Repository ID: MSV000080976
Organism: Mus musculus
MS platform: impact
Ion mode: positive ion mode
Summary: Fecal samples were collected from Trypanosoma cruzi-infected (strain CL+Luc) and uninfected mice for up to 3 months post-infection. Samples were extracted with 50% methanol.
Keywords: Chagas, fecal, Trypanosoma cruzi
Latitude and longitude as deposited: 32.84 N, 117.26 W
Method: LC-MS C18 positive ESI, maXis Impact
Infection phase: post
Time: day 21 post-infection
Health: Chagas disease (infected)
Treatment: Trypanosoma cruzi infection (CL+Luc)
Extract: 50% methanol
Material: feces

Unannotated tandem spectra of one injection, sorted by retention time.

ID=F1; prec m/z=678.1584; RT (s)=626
mass/charge;I(rel)
675.702;0.138
675.453;0.299
675.201;0.658
674.951;0.937
674.702;1.000
674.446;0.227
663.948;0.092
663.694;0.079
621.419;0.219
563.377;0.218
554.370;0.143
525.853;0.087
525.355;0.134
505.336;0.248
496.832;0.119
496.331;0.236
467.815;0.126
467.311;0.321
447.295;0.419
438.794;0.134
438.292;0.375
409.771;0.134
409.270;0.349
389.254;0.259
380.750;0.090
380.248;0.236
371.244;0.114
351.229;0.113
331.210;0.101
313.202;0.144
233.178;0.126
186.130;0.129
175.138;0.210
157.124;0.082
117.096;0.218
115.081;0.086

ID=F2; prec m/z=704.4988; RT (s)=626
mass/charge;I(rel)
702.818;0.123
702.483;0.338
702.149;0.693
701.815;1.000
701.480;0.863
687.472;0.051
687.138;0.121
686.804;0.134
679.461;0.041
621.421;0.041
505.337;0.043
467.309;0.047
447.296;0.047
438.290;0.046
389.252;0.042

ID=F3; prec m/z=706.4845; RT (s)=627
mass/charge;I(rel)
706.485;1.000
703.153;0.024
702.815;0.042
687.809;0.061
687.475;0.152
687.138;0.257
686.803;0.224
680.460;0.024
679.459;0.059
621.419;0.055
563.377;0.050
554.874;0.026
554.371;0.029
525.852;0.027
525.352;0.060
505.336;0.060
496.831;0.040
496.331;0.055
467.811;0.031
467.310;0.072
447.294;0.077
438.792;0.044
438.288;0.076
409.771;0.028
409.269;0.066
389.251;0.051
380.751;0.023
380.248;0.051
371.244;0.026
313.202;0.025
233.178;0.021
186.128;0.034
175.138;0.033
157.128;0.022
117.097;0.052
87.052;0.020

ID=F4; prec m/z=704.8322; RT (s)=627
mass/charge;I(rel)
702.817;0.108
702.483;0.332
702.148;0.585
701.814;1.000
701.479;0.624
687.473;0.078
687.138;0.152
686.803;0.186
679.458;0.075
621.418;0.067
563.375;0.061
525.351;0.049
505.336;0.064
496.330;0.065
467.311;0.064
447.294;0.083
438.793;0.041
438.290;0.072
409.270;0.059
389.252;0.052
380.250;0.052
175.138;0.050
117.097;0.050

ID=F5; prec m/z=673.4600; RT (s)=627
mass/charge;I(rel)
671.448;0.555
671.200;0.402
670.951;0.613
670.436;0.415
669.934;0.411
652.936;0.300
621.418;0.454
606.392;0.212
569.383;0.225
563.377;0.747
548.360;0.212
525.351;0.282
505.333;0.726
504.330;0.207
489.321;0.347
483.309;0.236
482.312;0.199
476.306;0.209
467.310;0.243
447.291;0.640
446.276;0.202
429.290;0.220
403.249;0.257
389.245;0.323
371.241;0.233
233.179;0.360
215.152;0.198
177.118;0.301
175.137;0.624
157.125;0.476
137.113;0.220
117.098;1.000
115.081;0.372
108.093;0.394
99.087;0.357
87.052;0.360

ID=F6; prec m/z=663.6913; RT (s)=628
mass/charge;I(rel)
663.692;1.000
660.694;0.038
660.436;0.040
660.191;0.054
621.410;0.030
577.383;0.026
569.384;0.028
563.365;0.036
562.363;0.027
555.358;0.034
533.846;0.028
533.348;0.026
526.347;0.042
511.333;0.039
504.325;0.034
497.321;0.044
482.314;0.029
475.309;0.033
468.304;0.034
467.306;0.028
438.288;0.036
424.278;0.033
417.261;0.027
405.250;0.027
389.250;0.031
380.252;0.032
177.119;0.029
175.139;0.040
133.091;0.026
117.097;0.050
89.067;0.026

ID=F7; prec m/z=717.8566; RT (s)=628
mass/charge;I(rel)
716.151;0.644
679.460;0.792
665.445;0.695
621.417;0.817
607.400;0.606
563.377;0.618
549.360;0.494
547.364;0.659
525.352;0.607
518.342;0.786
505.334;0.700
496.331;0.819
491.319;0.599
489.823;0.405
489.322;1.000
467.309;0.775
460.803;0.416
460.304;0.860
447.292;0.953
438.791;0.414
438.288;0.872
433.278;0.767
431.785;0.358
431.282;0.950
409.269;0.920
402.261;0.680
389.253;0.543
380.249;0.638
375.237;0.594
373.241;0.563
313.201;0.379
233.178;0.419
186.128;0.465
175.138;0.667
157.127;0.470
117.097;0.826

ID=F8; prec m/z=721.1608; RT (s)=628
mass/charge;I(rel)
721.161;1.000
679.459;0.028
665.444;0.024
621.418;0.026
607.406;0.019
576.387;0.016
563.377;0.025
549.363;0.018
547.364;0.020
525.353;0.020
518.845;0.016
518.344;0.026
505.335;0.027
496.834;0.016
496.331;0.026
491.320;0.024
489.824;0.015
489.322;0.030
467.812;0.018
467.310;0.032
460.805;0.020
460.303;0.033
447.295;0.033
438.792;0.016
438.290;0.030
433.279;0.027
431.786;0.017
431.281;0.034
409.270;0.029
402.262;0.030
389.252;0.024
380.247;0.020
375.238;0.018
373.241;0.019
175.138;0.019
117.097;0.029

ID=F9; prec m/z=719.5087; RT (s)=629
mass/charge;I(rel)
716.823;0.553
716.490;0.694
679.461;0.900
665.444;0.766
621.419;0.827
607.404;0.609
563.378;0.709
554.374;0.449
549.361;0.617
547.366;0.672
525.351;0.536
518.345;0.799
505.335;0.878
496.833;0.454
496.331;0.739
491.323;0.625
489.827;0.489
489.322;0.938
467.813;0.437
467.311;0.839
460.806;0.461
460.304;0.872
447.294;1.000
438.290;0.804
433.279;0.845
431.281;0.961
409.269;0.769
402.262;0.680
389.252;0.621
380.249;0.467
375.237;0.565
373.241;0.542
186.128;0.437
175.137;0.647
157.127;0.426
117.097;0.858

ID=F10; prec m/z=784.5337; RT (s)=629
mass/charge;I(rel)
784.535;1.000
739.479;0.018
737.495;0.023
736.167;0.028
735.837;0.032
735.503;0.031
679.459;0.023
621.417;0.021
613.402;0.018
584.384;0.019
563.378;0.018
555.364;0.023
526.345;0.021
505.335;0.021
497.324;0.033
496.331;0.024
489.323;0.015
482.316;0.017
475.311;0.016
468.805;0.017
468.301;0.024
467.813;0.015
467.307;0.027
460.305;0.017
447.292;0.022
439.283;0.027
438.290;0.023
410.262;0.026
409.267;0.029
391.234;0.019
389.254;0.015
381.239;0.020
233.179;0.019
175.138;0.027
157.128;0.018
117.097;0.027

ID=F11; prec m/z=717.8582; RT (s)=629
mass/charge;I(rel)
716.153;0.378
679.460;0.792
665.446;0.729
621.418;0.679
607.404;0.568
563.379;0.674
549.362;0.526
547.363;0.486
525.351;0.571
518.849;0.364
518.346;0.672
505.337;0.690
496.834;0.380
496.330;0.683
491.319;0.539
489.827;0.379
489.322;0.881
467.811;0.432
467.311;0.760
460.804;0.449
460.302;1.000
447.294;0.883
438.792;0.489
438.290;0.903
433.279;0.730
431.283;0.902
409.269;0.806
402.764;0.369
402.262;0.682
389.253;0.639
380.250;0.545
375.239;0.568
373.239;0.567
175.138;0.496
157.128;0.371
117.097;0.750

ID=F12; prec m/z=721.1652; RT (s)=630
mass/charge;I(rel)
721.166;1.000
679.465;0.030
665.447;0.023
621.422;0.023
607.406;0.022
576.389;0.016
563.379;0.022
549.365;0.017
547.368;0.017
525.358;0.021
518.347;0.024
505.338;0.025
496.835;0.014
496.334;0.027
491.323;0.019
489.829;0.017
489.327;0.030
467.815;0.015
467.314;0.030
460.808;0.017
460.307;0.031
447.296;0.029
438.793;0.014
438.293;0.029
433.282;0.027
431.787;0.018
431.284;0.030
409.271;0.029
402.264;0.026
389.256;0.026
380.250;0.018
375.240;0.019
373.243;0.017
175.139;0.018
117.098;0.025
99.087;0.014
